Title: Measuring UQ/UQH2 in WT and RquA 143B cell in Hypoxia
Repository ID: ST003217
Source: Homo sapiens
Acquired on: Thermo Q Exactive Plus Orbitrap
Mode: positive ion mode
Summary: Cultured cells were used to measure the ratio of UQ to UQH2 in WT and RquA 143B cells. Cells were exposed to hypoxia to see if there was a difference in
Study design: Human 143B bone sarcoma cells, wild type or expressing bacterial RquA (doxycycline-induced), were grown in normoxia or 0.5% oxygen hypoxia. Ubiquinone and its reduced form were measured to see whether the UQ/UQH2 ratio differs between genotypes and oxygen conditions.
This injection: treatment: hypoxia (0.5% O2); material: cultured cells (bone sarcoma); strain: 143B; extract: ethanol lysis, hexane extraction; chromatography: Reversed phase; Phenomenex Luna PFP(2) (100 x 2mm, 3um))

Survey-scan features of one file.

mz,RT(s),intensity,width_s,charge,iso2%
705.586,5,4.7e5,14,-,-
776.577,5,2.1e5,4,-,-
663.450,8,2.1e5,1,1,-
706.554,11,4.0e5,10,-,-
776.626,13,1.8e5,1,-,-
647.458,18,2.7e5,1,1,-
663.452,19,6.8e5,1,1,14
716.550,20,1.9e5,6,-,-
705.523,22,1.7e5,1,-,-
630.619,24,2.1e5,1,-,-
761.482,25,2.8e5,1,-,-
860.496,26,2.4e5,14,1,-
716.554,28,2.1e5,6,1,-
788.612,28,7.4e6,9,1,-
772.620,28,5.7e6,9,1,-
748.616,28,4.4e6,9,1,-
822.637,28,1.5e6,6,1,-
798.634,28,9.1e5,6,-,-
704.516,28,8.7e5,15,-,-
824.650,28,8.1e5,7,-,-
730.553,28,6.5e5,9,-,-
799.650,28,4.7e5,7,-,-
818.593,28,4.2e5,6,1,-
760.875,28,3.9e5,7,-,-
803.669,28,3.5e5,4,-,-
870.692,28,2.9e5,5,-,-
844.682,28,2.8e5,4,1,-
760.811,28,2.5e5,2,1,-
743.553,28,2.1e5,1,-,-
852.681,28,2.7e5,5,-,-
707.550,28,2.4e5,15,1,-
651.534,28,2.2e5,6,-,-
838.634,28,1.1e6,6,1,-
866.671,28,1.9e5,4,1,52
612.607,28,7.9e5,2,1,-
614.621,28,6.6e5,1,1,-
738.542,28,3.0e5,8,1,-
705.522,28,2.7e5,7,-,-
786.600,28,1.9e7,9,1,-
790.631,28,8.2e5,5,-,-
820.620,28,7.6e5,6,-,-
802.669,28,7.5e5,5,-,-
706.551,28,6.0e5,14,-,-
837.622,28,5.5e5,6,-,-
731.607,28,4.9e5,3,-,-
801.629,28,4.7e5,5,-,-
776.569,28,4.5e5,8,-,-
840.651,28,3.5e5,5,-,-
850.668,28,3.1e5,4,-,-
777.550,28,2.8e5,6,1,-
848.665,28,2.5e5,4,-,-
842.669,28,2.1e5,4,-,-
828.685,28,2.0e5,4,1,-
792.553,29,4.0e6,9,1,-
825.657,29,4.3e5,4,-,-
864.655,29,3.5e5,4,1,-
781.561,29,2.2e5,15,-,-
761.301,29,2.1e5,9,-,-
647.458,30,2.2e5,1,1,-
663.452,30,5.2e5,2,1,11
731.593,32,2.9e5,7,-,-
731.608,32,3.1e5,3,-,-
627.535,34,3.9e5,16,1,20
630.622,34,2.0e5,14,1,-
632.639,34,1.8e5,8,-,-
731.607,37,2.2e5,1,-,-
790.635,39,4.1e5,7,-,-
731.594,39,2.5e5,7,-,-
706.550,40,3.9e5,11,-,-
801.638,41,2.0e5,10,-,-
783.064,45,3.8e5,3,1,15
795.596,45,7.3e5,10,-,-
776.079,45,2.2e5,3,1,-
782.567,45,8.3e6,4,-,-
808.582,45,3.3e6,4,1,-
756.552,45,1.1e6,4,-,-
766.570,45,4.2e5,4,-,-
743.576,45,4.0e5,4,-,-
832.583,45,2.8e5,4,-,-
741.559,45,2.0e5,4,-,-
877.570,45,5.0e5,3,1,-
852.554,45,3.6e5,3,-,-
770.849,45,7.1e5,1,1,-
974.816,45,3.5e5,1,1,-
634.877,46,1.4e6,2,1,4
702.865,46,1.1e6,1,1,5
906.826,46,4.7e5,1,1,-
944.555,46,2.8e5,3,1,-
624.848,46,2.3e5,2,1,38
918.541,46,7.7e5,3,1,17
838.838,46,5.6e5,1,1,6
904.568,46,2.9e5,3,-,-
783.570,46,4.0e6,4,-,-
850.552,46,2.3e6,3,1,-
876.568,46,9.0e5,3,-,-
836.586,46,7.0e5,2,-,-
757.555,46,5.0e5,4,-,-
740.555,46,3.9e5,4,-,-
814.536,46,3.4e5,3,1,-
986.528,46,3.3e5,2,-,-
